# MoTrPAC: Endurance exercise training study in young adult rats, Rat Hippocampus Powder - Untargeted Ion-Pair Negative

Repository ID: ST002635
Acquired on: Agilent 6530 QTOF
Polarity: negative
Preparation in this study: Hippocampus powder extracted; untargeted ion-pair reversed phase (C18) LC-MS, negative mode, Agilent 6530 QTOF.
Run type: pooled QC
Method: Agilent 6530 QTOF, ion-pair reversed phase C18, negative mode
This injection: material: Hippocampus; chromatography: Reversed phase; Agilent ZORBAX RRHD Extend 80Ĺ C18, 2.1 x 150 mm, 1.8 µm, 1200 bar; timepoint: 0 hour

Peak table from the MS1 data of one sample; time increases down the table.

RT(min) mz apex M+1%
15.50 579.191 1.2e3 -
15.50 283.243 1.0e3 -
15.51 769.276 4.3e3 37
15.51 854.253 2.9e3 36
15.51 939.231 2.3e3 -
15.51 483.299 1.3e3 -
15.51 1194.161 1.3e3 -
15.51 1109.186 1.3e3 58
15.51 444.308 1.2e3 -
15.51 631.378 1.1e3 -
15.51 654.363 1.1e3 -
15.51 1095.208 1.1e3 -
15.53 606.240 2.3e3 -
15.53 1024.207 1.8e3 -
15.53 738.429 1.7e3 -
15.53 608.321 1.5e3 -
15.53 946.148 1.4e3 -
15.53 692.392 1.0e3 -
15.55 521.261 3.4e3 -
15.55 909.556 2.8e3 57
15.55 691.215 2.4e3 -
15.55 579.440 2.1e3 -
15.55 906.582 1.6e3 -
15.55 925.539 1.6e3 74
15.55 725.324 1.5e3 -
15.55 776.194 1.5e3 -
15.55 931.507 1.3e3 -
15.55 739.437 1.3e3 -
15.55 518.288 1.1e3 -
15.55 527.325 1.1e3 -
15.55 1031.126 1.1e3 -
15.56 549.242 4.3e3 26
15.56 558.265 2.8e3 44
15.56 557.391 1.9e3 -
15.56 861.172 1.7e3 -
15.56 643.235 1.6e3 -
15.56 471.261 1.5e3 -
15.56 793.461 1.3e3 73
15.56 725.147 1.0e3 -
15.58 796.435 4.4e3 39
